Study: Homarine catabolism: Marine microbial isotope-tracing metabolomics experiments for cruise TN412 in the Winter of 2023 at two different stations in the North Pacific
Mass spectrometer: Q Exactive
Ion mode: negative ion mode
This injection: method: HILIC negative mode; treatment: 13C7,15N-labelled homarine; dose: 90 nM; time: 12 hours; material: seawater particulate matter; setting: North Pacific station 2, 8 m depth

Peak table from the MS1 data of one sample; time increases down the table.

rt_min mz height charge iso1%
22.59 133.051 4.0e5 - -
22.59 171.067 3.0e5 - -
22.59 93.033 2.1e5 - -
22.59 137.940 1.6e5 - -
22.59 134.071 1.3e5 - -
22.59 115.029 1.1e5 - -
22.59 165.077 8.1e4 - -
22.59 174.078 7.2e4 - -
22.59 225.089 6.5e4 - -
22.59 131.043 4.5e4 - -
22.59 64.018 4.3e4 - -
22.60 108.032 4.5e4 - -
22.60 93.019 4.2e4 - -
22.63 61.017 2.8e5 - -
22.63 214.081 1.2e5 - -
22.63 102.019 4.5e4 - -
22.63 144.019 4.5e4 - -
22.65 241.923 4.0e4 - -
22.68 241.084 5.4e4 - -
22.71 69.016 5.0e4 - -
22.72 61.017 2.1e5 - -
22.72 211.912 5.1e4 - -
22.74 125.071 5.0e4 - -
22.76 84.044 5.3e4 - -
22.76 153.066 4.1e4 - -
22.77 220.084 6.7e4 - -
22.77 122.071 5.9e4 - -
22.77 137.071 5.8e4 - -
22.77 180.041 5.0e4 - -
22.77 212.132 4.5e4 - -
22.77 226.073 4.3e4 - -
22.83 61.027 7.2e4 - -
22.83 261.913 4.3e4 - -
22.85 117.091 5.0e4 - -
22.86 61.004 7.0e4 - -
22.86 64.005 4.5e4 - -
22.88 263.912 6.4e4 - -
22.88 117.928 4.6e4 - -
22.88 220.944 4.1e4 - -
22.93 139.062 6.1e4 - -
22.94 156.908 4.6e4 - -
22.96 61.017 2.0e5 - -
22.96 185.046 5.4e4 - -
22.96 215.069 4.0e4 - -
22.97 230.105 4.2e4 - -
22.99 147.067 2.7e5 - -
22.99 144.056 1.9e5 - -
22.99 160.062 8.4e4 - -
22.99 61.027 6.0e4 - -
22.99 176.065 5.6e4 - -
22.99 96.044 5.6e4 - -
22.99 153.066 5.2e4 - -
22.99 164.057 5.2e4 - -
22.99 103.029 4.2e4 - -
23.00 89.013 2.3e5 - -
23.00 100.985 1.6e5 - -
23.00 110.043 1.4e5 - -
23.00 142.040 1.1e5 - -
23.00 80.916 5.9e4 - -
23.00 155.036 5.4e4 - -
23.00 157.011 4.4e4 - -
23.00 93.020 4.1e4 - -
23.02 96.959 8.5e4 - -
23.02 264.412 4.2e4 - -
23.03 107.060 4.7e4 - -
23.05 83.032 5.7e4 - -
23.05 164.065 5.5e4 - -
23.05 198.956 4.6e4 - -
23.07 206.952 2.0e5 - -
23.07 192.972 1.4e5 - -
23.08 80.964 3.3e5 - -
23.08 133.984 2.2e5 - -
23.08 207.953 6.0e4 - -
23.08 226.073 5.3e4 - -
23.10 158.072 5.0e4 - -
23.10 178.073 4.9e4 - -
23.11 230.105 4.9e4 - -
23.11 125.054 4.2e4 - -
23.11 188.046 4.0e4 - -
23.13 147.030 1.1e5 - -
23.13 80.916 4.7e4 - -
23.14 229.084 4.5e4 - -
23.14 234.099 4.2e4 - -
23.17 88.003 5.3e4 - -
23.17 96.032 4.6e4 - -
23.20 134.981 2.2e5 - -
23.22 75.993 4.3e5 - -
23.22 73.016 3.3e5 - -
23.24 191.975 1.2e5 - -
23.24 83.000 4.6e4 - -
23.25 166.952 6.2e4 - -
23.27 146.046 5.0e4 - -
23.27 210.078 4.7e4 - -
23.27 84.021 4.2e4 - -
23.27 112.014 4.0e4 - -
23.28 96.008 3.6e5 - -
23.28 146.035 2.3e5 - -
23.28 123.030 7.6e4 - -
23.28 118.004 5.6e4 - -
23.30 117.020 1.2e5 - -
23.30 150.959 6.9e4 - -
23.30 185.046 5.3e4 - -
23.31 149.962 7.0e4 - -
23.33 158.046 8.8e4 - -
23.33 199.062 5.9e4 - -
23.33 142.061 5.5e4 - -
23.33 145.040 4.7e4 - -
23.34 208.950 6.6e4 - -
23.34 256.947 6.2e4 - -
23.34 192.041 5.7e4 - -
23.34 271.901 4.8e4 - -
23.34 140.034 4.7e4 - -
23.34 171.138 4.2e4 - -
23.36 75.008 3.3e5 - -
23.36 190.974 3.0e5 - -
23.36 263.912 8.0e4 - -
23.39 205.159 5.8e4 - -
23.39 311.398 4.6e4 - -
23.39 183.067 4.6e4 - -
23.41 148.961 4.1e5 - -
23.41 135.982 5.5e4 - -
23.41 102.988 5.2e4 - -
23.41 137.940 4.6e4 - -
23.41 220.945 4.5e4 - -
23.41 255.233 4.1e4 - -
23.41 164.939 4.0e4 - -
23.42 96.969 1.5e5 - -
23.42 164.057 5.1e4 - -
23.42 83.032 4.4e4 - -
23.44 117.019 5.5e4 - -
23.45 174.940 7.0e4 - -
23.45 61.027 6.8e4 - -
23.45 250.922 4.5e4 - -
23.45 251.423 4.1e4 - -
23.47 179.941 4.9e4 - -
23.50 61.004 8.7e4 - -
23.50 310.898 4.7e4 - -
23.51 117.928 4.7e4 - -
23.53 261.913 4.7e4 - -
23.54 135.019 1.1e5 - -
23.56 116.927 3.1e5 - -
23.59 214.081 1.3e5 - -
23.59 117.091 6.4e4 - -
23.61 61.017 2.3e5 - -
23.61 123.038 6.7e4 - -
23.61 110.037 4.2e4 - -
23.62 144.019 4.7e4 - -
23.62 112.027 4.1e4 - -
23.64 81.045 4.2e5 - -
23.64 117.020 1.0e5 - -
23.64 230.105 4.3e4 - -
23.65 94.992 3.0e5 - -
23.65 90.018 4.1e4 - -
23.67 120.027 4.0e4 - -
23.71 61.036 5.9e4 - -
23.73 76.990 4.2e5 - -
23.73 80.024 4.1e4 - -
23.74 214.081 1.1e5 - -
23.76 61.027 7.4e4 - -
23.76 140.034 4.3e4 - -
23.76 157.011 4.2e4 - -
23.78 64.005 6.1e4 - -
23.78 164.065 5.5e4 - -
23.78 151.070 4.2e4 - -
23.79 61.005 6.2e4 - -
23.79 261.913 4.5e4 - -
23.79 185.083 4.2e4 - -
23.79 246.100 4.0e4 - -
23.81 135.944 8.5e4 - -
23.82 61.017 2.3e5 - -
23.84 61.017 3.5e5 - -
23.84 211.912 5.1e4 - -
23.84 183.067 4.1e4 - -
23.85 107.043 2.1e5 - -
23.85 165.049 5.8e4 - -
23.85 156.908 4.6e4 - -
23.85 157.025 4.4e4 - -
23.87 127.014 1.2e5 - -
23.87 117.020 1.1e5 - -
23.88 129.030 1.7e5 - -
23.88 112.003 1.2e5 - -
23.88 130.014 6.0e4 - -
23.88 171.040 5.6e4 - -
23.90 143.045 1.1e5 - -
23.90 146.054 5.9e4 - -
23.90 204.053 4.7e4 - -
23.90 164.939 4.7e4 - -
23.90 151.014 4.5e4 - -
23.91 244.084 4.6e4 - -
23.93 68.024 5.4e4 - -
23.94 80.964 4.3e5 - -
23.94 61.003 5.8e4 - -
23.94 157.011 4.9e4 - -
23.96 61.004 6.0e4 - -
23.97 110.024 3.2e5 - -
23.97 94.004 2.8e5 - -
23.97 187.062 2.8e5 - -
23.97 141.030 2.1e5 - -
23.97 135.055 2.0e5 - -
23.97 151.062 1.9e5 - -
